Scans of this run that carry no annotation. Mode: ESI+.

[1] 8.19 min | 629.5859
298.2889:21 297.2855:100 266.2621:10 265.2583:48 248.2509:7 247.2474:34 213.1898:2 199.1736:2 195.1786:2 191.1838:3 181.1626:2 177.1679:4 167.1465:2 165.1675:2 163.1521:4 153.1309:3 151.1516:2 149.1357:6 139.1149:3 135.1201:6 125.0990:2 123.1197:2 121.1041:3 111.1195:3 109.1040:3 97.1041:3 95.0884:2

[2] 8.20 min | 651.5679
339.2868:3 338.2819:20 338.1143:12 337.2786:100 337.1117:58

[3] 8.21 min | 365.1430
365.1429:100 363.2897:4 243.1047:7 179.1453:16 123.0841:7

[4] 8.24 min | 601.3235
601.3232:100 546.2627:5 545.2599:16 528.2527:5 527.2489:17 501.2663:4 500.2556:3 499.2519:12 489.1949:1 472.1882:2 471.1842:10 445.2042:2 443.1885:4 427.1943:1 415.1204:1 371.1299:1 316.1069:5 315.1025:39 260.0420:1 259.0390:16 241.0283:1 215.0479:1 213.0331:1 197.0823:2 180.0743:1 179.0713:14 177.0318:4 159.0217:1

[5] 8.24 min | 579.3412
449.2032:7 393.1383:5 375.1274:5 337.0740:3 319.0634:14 293.1196:3 291.0686:4 281.0114:4 275.0739:3 265.0051:2 264.0027:8 263.0001:100 244.9890:21 237.0561:8 236.0082:3 235.0048:36 219.0095:7 216.9937:8 207.0093:2 199.0043:9 191.0146:3 188.9988:2 180.9930:45 162.9823:9 152.9976:8 145.0076:3

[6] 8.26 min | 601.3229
601.3232:100 546.2624:5 545.2595:17 528.2518:4 527.2479:16 501.2682:4 500.2549:3 499.2527:10 489.1959:2 472.1883:2 471.1837:10 445.2039:2 443.1884:4 427.1946:1 397.1092:1 371.1287:1 369.1142:1 316.1058:5 315.1023:39 260.0410:1 259.0386:15 241.0279:1 215.0479:1 213.0332:1 180.0744:1 179.0709:12 177.0322:3 159.0210:1

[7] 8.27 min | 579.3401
449.2016:7 393.1380:5 375.1263:5 337.0746:2 319.0636:14 293.1209:3 291.0695:4 281.0110:4 275.0731:3 264.0021:9 262.9998:100 244.9888:20 237.0566:9 236.0073:2 235.0042:34 219.0088:9 216.9933:8 199.0035:9 191.0142:3 188.9976:2 181.9967:3 180.9929:48 162.9821:8 152.9978:8 145.0070:2

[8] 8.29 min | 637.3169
637.3181:39 583.2595:6 582.2569:31 581.2535:100 526.1943:10 525.1887:30 469.1266:6 394.0976:6 393.0935:32 338.0331:4 337.0293:26 295.1142:2 239.0504:3 147.1195:7

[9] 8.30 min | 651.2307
649.4651:2 637.3177:7 582.2613:3 581.2543:10 525.1869:2 339.1195:3 338.1143:20 337.1111:100 281.1385:4

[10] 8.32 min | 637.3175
637.3163:39 583.2594:5 582.2567:32 581.2533:100 527.1861:2 526.1922:10 525.1884:34 469.1240:7 394.0977:7 393.0927:42 338.0341:4 337.0292:32 295.1132:3 239.0506:4 147.1193:11

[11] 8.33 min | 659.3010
659.3006:100 657.4656:45 657.3865:4 656.4662:5 656.4193:3 639.3223:3 582.2582:4 363.2235:6 347.2642:4 345.2186:6 340.2968:4 339.2938:5 338.1131:5 337.1107:13 177.1196:3 89.0614:3

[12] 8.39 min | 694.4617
694.4609:100 692.9615:5 692.5117:23 691.9509:4 691.5063:46 691.4246:7 421.2541:3 377.2154:4 365.1441:3 338.1165:6 337.1107:26 319.2277:5 289.1667:3 254.1474:4 221.1431:4 177.1159:9 166.0938:7 144.0790:11 133.0881:16 89.0614:5

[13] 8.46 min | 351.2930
351.2924:100 349.2806:18 349.2026:12 339.2253:14 331.2232:8 321.2170:6 313.2068:7 312.2960:6 293.2169:10 180.1507:6 179.1454:16 147.1216:6 123.0828:13 109.1056:9

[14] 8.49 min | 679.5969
677.4686:4 366.1456:11 365.1422:37 353.3016:2 352.2968:24 351.2930:100 338.1139:6 337.1097:30 309.2845:9 184.0765:2

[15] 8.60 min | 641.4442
641.4448:100 639.4490:3 639.3530:1 638.9189:1 638.4782:1 638.4128:1 621.4243:1 563.3858:1 545.3817:1 505.3414:1 447.2948:2 445.2918:1 390.2625:1 389.2592:1 371.2447:1 339.2288:1 309.2834:1 305.1596:2 303.1439:1 297.2798:2 295.2349:1 292.9946:1 233.1761:2 186.1258:2 175.1373:2 133.0867:1 117.0920:2 87.0432:1

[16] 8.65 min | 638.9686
637.4172:51 636.5057:54 636.4376:30 635.4996:88 635.4380:44 621.4236:48 505.3501:69 448.3078:33 447.2985:68 390.2576:28 389.2574:100 371.2435:30 331.2160:27 313.2009:42 309.2844:32 305.1641:35 283.2606:25 186.1262:43 175.1366:76 157.1266:35 157.1068:34 149.0631:77 133.0884:35 117.0932:99 99.0833:32

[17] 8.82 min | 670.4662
670.4661:100 668.5292:2 668.4525:1 667.5239:3 667.4685:2 667.4045:1 632.1694:1 631.1732:1 621.4266:1 564.3898:1 563.3807:2 505.3397:2 448.2995:1 447.2994:3 407.2090:1 390.2555:1 389.2598:3 371.2448:1 331.2145:1 313.2016:1 255.1587:1 233.1748:1 215.1526:1 186.1259:1 184.0763:1 175.1351:2 157.1058:2 117.0928:3

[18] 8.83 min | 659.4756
657.4966:24 622.4327:15 621.4277:33 619.4042:12 564.3900:15 563.3830:37 506.3463:11 505.3437:36 448.3004:16 447.3003:50 390.2607:10 389.2551:56 371.2448:14 331.2119:15 313.2001:20 309.2821:17 255.1599:16 233.1768:33 186.1265:13 184.0756:100 176.1399:10 175.1354:51 157.1251:27 157.1076:20 117.0932:82 115.0770:20 99.0817:13 87.0467:19

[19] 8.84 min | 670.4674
670.4671:100 668.5239:1 667.5151:3 667.4535:1 667.4149:1 622.4265:1 621.4248:2 617.3100:1 563.3818:1 506.3436:1 505.3412:3 448.3018:1 447.3009:4 429.2914:1 407.2087:2 390.2579:1 389.2551:2 371.2502:1 331.2151:2 313.2086:1 291.2209:1 233.1821:1 215.1465:1 186.1251:2 175.1344:2 157.1067:1 117.0924:2 81.0325:1

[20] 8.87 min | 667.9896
665.5095:78 665.3652:17 664.5659:47 664.4554:25 631.1690:19 621.4310:25 564.3840:23 563.3844:68 505.3441:71 448.2997:18 447.2984:100 445.2795:19 389.2568:73 337.1111:19 331.2125:38 313.2044:34 291.2253:17 283.2670:17 186.1291:25 175.1351:80 157.1063:59 137.1099:19 133.0878:15 117.0931:73 115.0771:17 99.0820:23 87.0472:28 81.0347:18

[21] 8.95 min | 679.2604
677.4979:3 677.4568:2 676.4527:2 641.2000:7 367.1433:4 366.1456:21 365.1410:100 338.1120:11 337.1084:50 184.0759:2 175.1374:2 117.0935:6 108.0893:2

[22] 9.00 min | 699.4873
699.4875:100 697.4747:1 696.4636:1 680.4747:1 679.4683:1 622.4351:1 621.4309:2 564.3837:1 563.3900:2 561.3743:1 506.3392:1 505.3369:3 448.2961:1 447.2973:4 389.2592:3 371.2477:1 331.2082:2 311.2984:2 233.1755:2 186.1271:2 184.0749:20 175.1327:3 157.1045:2 144.0793:1 125.0043:1 117.0929:5 99.0829:1 81.0338:1

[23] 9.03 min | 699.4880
699.4857:100 697.4681:1 696.4689:1 680.4720:1 679.4695:2 622.4140:1 621.4269:3 564.3894:1 563.3846:3 506.3411:1 505.3380:3 448.3014:1 447.2971:4 390.2589:1 389.2538:4 371.2490:1 331.2147:1 313.2018:1 233.1771:2 215.1564:1 186.1282:3 184.0752:11 177.1137:1 175.1355:4 157.1242:1 157.1042:2 117.0930:5 99.0813:1

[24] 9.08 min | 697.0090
695.4653:24 694.4657:19 680.4750:27 679.4738:34 677.4670:14 621.4272:41 563.3846:50 506.3438:17 505.3375:67 448.2944:26 447.2989:83 390.2610:15 389.2558:62 337.1065:16 331.2132:24 313.2006:27 291.2191:17 234.1815:16 233.1784:40 186.1271:47 184.0753:17 175.1347:100 157.1060:29 133.0895:16 117.0927:68 115.0753:18 99.0818:22 89.0621:15

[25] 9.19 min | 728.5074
728.5075:100 726.5110:4 726.1708:4 725.9871:1 725.8459:7 725.5044:9 725.4099:1 724.9796:4 680.4683:1 679.4675:1 622.4315:1 621.4244:2 564.3949:1 563.3788:3 506.3518:1 505.3420:3 447.2989:4 389.2561:4 331.2128:1 233.1778:2 215.1473:1 186.1253:2 184.0764:3 175.1340:2 157.1266:1 157.1037:2 117.0924:5 87.0455:1

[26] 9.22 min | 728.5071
728.5073:100 726.5145:2 726.1761:4 725.8370:4 725.5046:3 725.4150:1 724.9830:1 679.4710:2 622.4284:1 621.4237:3 563.3842:3 506.3409:1 505.3408:4 447.2993:4 390.2604:1 389.2572:3 371.2438:1 331.2139:1 313.2025:1 233.1782:1 186.1257:2 184.0754:1 175.1353:4 157.1053:2 118.0966:1 117.0930:3 115.0759:1 99.0828:1

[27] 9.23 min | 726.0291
724.4781:44 724.4036:52 723.4010:75 680.4683:31 679.4699:38 667.3350:16 622.4219:18 621.4221:65 564.3845:18 563.3836:58 506.3429:24 505.3408:77 448.3088:17 447.2977:69 389.2548:63 331.2106:26 313.2032:16 255.1561:15 233.1752:41 215.1462:19 186.1265:41 184.0745:17 175.1339:86 157.1247:22 157.1039:32 117.0932:100 115.0766:18 99.0823:26

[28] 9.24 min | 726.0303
724.4768:35 724.4018:44 723.4030:88 680.4708:20 679.4706:44 667.3334:20 622.4364:23 621.4267:49 564.3875:37 563.3835:63 506.3450:28 505.3412:65 448.3043:26 447.2995:79 390.2590:17 389.2563:75 371.2457:19 331.2162:26 313.2038:32 233.1780:45 186.1253:39 184.0749:16 175.1341:74 157.1088:40 117.0928:100 115.0772:23 99.0831:19 87.0464:16

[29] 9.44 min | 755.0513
738.5134:18 737.5108:41 680.4648:17 679.4667:50 622.4294:21 621.4268:60 564.3842:33 563.3826:77 506.3460:24 505.3362:69 503.3225:16 448.3021:25 447.2962:100 389.2563:65 371.2410:15 331.2126:32 313.2017:31 233.1758:53 215.1489:22 186.1262:45 184.0753:22 175.1344:85 157.1223:44 157.1054:40 117.0923:96 115.0773:30 108.0886:14 99.0829:19

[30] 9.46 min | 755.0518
738.5118:19 737.5122:40 680.4665:20 679.4642:54 622.4210:18 621.4246:74 564.3870:23 563.3788:59 506.3402:28 505.3401:78 503.3218:17 448.3049:20 447.2970:89 389.2543:86 371.2437:21 331.2135:37 313.2027:31 233.1763:47 215.1483:22 206.1430:14 186.1251:46 184.0748:15 175.1343:100 157.1256:30 157.1053:48 117.0926:79 115.0766:30 99.0812:39

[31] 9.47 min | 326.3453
326.3457:100 261.8969:7 256.8907:5 251.9128:5 233.9022:9 220.8675:4 200.2024:4 141.9840:6 139.9883:9 135.0821:4 116.9727:14 102.0926:7

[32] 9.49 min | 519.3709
519.3701:8 517.3933:18 476.3382:2 327.2937:3 326.2940:5 317.2489:3 262.2555:3 226.1148:10 225.1116:100 211.0957:14 111.1196:3 109.1062:2

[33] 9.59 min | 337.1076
337.1073:100 335.1853:6 184.0758:3 110.1068:3 109.1022:6 95.0874:8 85.1057:4 81.0689:3 69.0724:3

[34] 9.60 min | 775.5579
738.5117:14 737.5087:32 680.4695:16 679.4656:41 622.4283:15 621.4227:45 563.3790:57 506.3383:15 505.3402:62 503.3247:13 448.3024:14 447.2968:63 390.2625:15 389.2549:49 371.2414:12 331.2120:19 313.2007:25 291.2197:12 233.1760:51 186.1273:30 175.1350:75 166.1289:13 157.1247:27 157.1055:30 117.0926:100 115.0774:28 108.0883:13 99.0818:26

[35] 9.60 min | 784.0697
780.4634:21 737.5075:51 680.4686:27 679.4651:66 622.4308:34 621.4233:89 564.3911:32 563.3840:74 506.3427:45 505.3386:88 448.3031:23 447.2966:86 390.2558:24 389.2535:80 337.1070:22 331.2138:41 313.1994:32 291.2200:23 244.1708:21 233.1770:50 215.1481:29 186.1253:55 184.0748:31 175.1338:78 157.1242:35 157.1048:32 117.0926:100 99.0820:44

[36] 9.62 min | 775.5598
738.5155:13 737.5096:36 680.4730:17 679.4652:43 622.4252:21 621.4247:53 564.3876:19 563.3834:62 506.3425:20 505.3392:61 448.2998:22 447.2953:73 389.2552:68 371.2453:16 331.2122:20 313.2000:24 291.2171:16 233.1757:35 215.1470:15 186.1258:27 175.1344:84 157.1239:34 157.1047:35 137.1078:14 117.0923:100 115.0761:25 108.0873:17 99.0827:27

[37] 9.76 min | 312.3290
312.3284:100 149.0612:48 105.0349:22 97.1041:5 95.0888:4

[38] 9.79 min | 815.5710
815.5696:100 813.6081:1 795.5534:3 739.5203:1 738.5118:2 737.5062:3 679.4659:5 622.4261:2 621.4252:6 564.3767:2 563.3802:6 505.3382:6 447.2983:5 390.2531:1 389.2527:4 371.2451:1 331.2136:2 313.1994:1 233.1769:3 215.1515:1 186.1261:4 184.0706:1 175.1349:4 157.1228:3 157.1045:3 117.0923:6 115.0768:1 99.0817:2

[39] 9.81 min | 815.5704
815.5685:100 796.5487:1 795.5516:2 738.5109:1 737.5072:4 680.4681:2 679.4645:4 621.4214:6 564.3866:1 563.3827:5 506.3409:2 505.3382:6 448.3011:2 447.2961:6 390.2583:1 389.2543:5 371.2424:1 331.2100:2 273.1864:1 244.1699:1 233.1754:2 215.1466:2 186.1264:3 175.1342:6 157.1229:2 157.1056:2 117.0915:5 99.0812:1

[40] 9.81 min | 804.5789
795.5474:30 738.5142:18 737.5084:39 680.4717:25 679.4668:49 622.4272:22 621.4250:57 564.3857:17 563.3800:67 561.3629:16 506.3451:16 505.3384:71 503.3253:16 448.2990:19 447.2961:74 389.2550:61 331.2121:25 313.2011:27 291.2185:21 233.1774:56 186.1257:37 175.1342:100 157.1227:45 157.1079:29 117.0920:93 115.0762:31 108.0874:20 99.0822:25

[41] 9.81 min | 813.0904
795.5491:34 738.5114:26 737.5060:51 680.4691:30 679.4652:65 622.4240:27 621.4216:77 564.3866:17 563.3793:73 506.3419:25 505.3390:100 448.3003:16 447.2957:76 389.2554:77 371.2440:17 331.2135:22 313.1984:30 291.2175:20 273.1881:20 233.1763:52 215.1438:27 186.1266:56 175.1335:89 157.1230:47 157.1047:35 117.0923:71 115.0764:22 99.0831:30

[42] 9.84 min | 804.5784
795.5520:27 738.5124:18 737.5089:49 680.4689:27 679.4680:52 622.4286:25 621.4235:58 564.3790:19 563.3810:65 506.3419:21 505.3397:78 448.2979:23 447.2964:86 389.2540:66 371.2452:17 331.2124:23 313.2014:24 291.2199:17 233.1763:44 215.1514:17 186.1257:53 175.1342:82 157.1234:53 157.1046:35 117.0923:100 115.0769:31 108.0871:18 99.0820:22

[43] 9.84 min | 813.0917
796.5577:19 795.5491:37 737.5081:50 680.4709:25 679.4675:66 622.4283:22 621.4263:72 564.3870:23 563.3810:97 506.3435:27 505.3384:83 448.2985:16 447.2955:88 389.2538:63 371.2451:15 331.2089:21 313.1994:18 244.1682:17 233.1771:54 215.1478:24 186.1255:57 175.1345:64 157.1211:36 157.1049:49 117.0925:100 115.0761:16 99.0824:30 87.0454:15

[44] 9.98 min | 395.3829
393.2148:35 323.2720:23 163.1470:19 159.1214:48 145.1017:30 134.0974:100 105.0723:23

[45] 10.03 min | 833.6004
796.5481:16 795.5477:40 738.5150:24 737.5117:56 680.4715:23 679.4627:55 622.4255:23 621.4274:53 564.3890:19 563.3804:63 506.3388:24 505.3383:73 447.2958:72 390.2565:18 389.2536:74 331.2112:30 313.2033:21 291.2213:16 233.1752:64 186.1251:30 175.1354:78 157.1242:41 157.1052:37 137.1084:21 117.0923:100 115.0762:24 108.0872:22 99.0813:33

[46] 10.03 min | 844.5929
844.5905:100 796.5534:2 795.5460:3 738.5086:2 737.5068:5 680.4696:2 679.4651:6 622.4255:3 621.4235:7 564.3862:3 563.3785:7 506.3387:2 505.3393:8 448.3011:2 447.2984:7 389.2520:6 331.2132:2 313.2004:2 273.1874:2 233.1751:3 215.1493:4 186.1247:7 175.1344:7 157.1226:3 157.1070:1 117.0924:8 115.0772:2 99.0813:2

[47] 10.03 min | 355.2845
355.2823:100 102.0918:26 88.0757:11 85.1059:12

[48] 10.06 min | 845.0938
845.0930:100 843.5845:5 796.5574:2 795.5539:5 738.5126:2 737.5038:5 680.4670:2 679.4673:5 622.4279:2 621.4256:7 564.3838:2 563.3805:6 506.3411:3 505.3392:7 448.2974:2 447.2964:7 389.2530:6 331.2108:2 313.2038:3 273.1885:2 244.1675:2 233.1768:3 215.1480:4 186.1246:4 175.1346:4 157.1221:3 117.0916:6 99.0816:3

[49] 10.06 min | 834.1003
795.5519:32 738.5117:26 737.5097:50 680.4704:17 679.4659:52 622.4250:18 621.4208:66 619.4103:16 563.3809:62 506.3421:24 505.3372:58 448.3036:19 447.2987:77 390.2569:18 389.2531:57 371.2476:19 331.2128:23 313.1999:19 291.2219:17 233.1764:58 186.1258:36 175.1342:74 157.1237:58 157.1053:25 117.0919:100 115.0768:41 108.0872:19 99.0815:38

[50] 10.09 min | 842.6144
795.5535:43 738.5120:24 737.5099:48 680.4674:24 679.4655:66 622.4240:21 621.4236:84 564.3813:22 563.3816:100 506.3415:24 505.3380:74 448.3042:18 447.2957:72 389.2560:46 371.2404:18 331.2123:32 313.1995:29 244.1677:18 233.1772:52 215.1504:23 186.1254:45 175.1340:55 157.1214:46 157.1071:39 117.0923:94 115.0767:24 99.0826:32 81.0331:21

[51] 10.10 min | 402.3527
402.3528:50 400.3156:8 399.3106:9 360.2975:2 359.2984:2 276.2105:3 192.1144:3 191.1088:9 178.0954:8 177.0921:79 164.0817:2 163.0755:12 151.0769:3 150.0683:12 149.0986:4 149.0605:6 139.0726:3 138.0674:42 137.0607:100 136.0529:39 123.0459:3 121.0620:4 109.0660:4 108.0585:6 79.0549:3

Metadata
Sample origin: Homo sapiens
Instrument: maXis
Preparation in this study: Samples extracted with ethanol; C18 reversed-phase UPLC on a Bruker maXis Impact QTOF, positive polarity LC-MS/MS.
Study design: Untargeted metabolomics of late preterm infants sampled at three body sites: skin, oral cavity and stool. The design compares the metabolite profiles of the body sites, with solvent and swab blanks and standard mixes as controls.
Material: feces
Method: C18 RP-UPLC maXis Impact positive mode
Clinical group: healthy late preterm infant
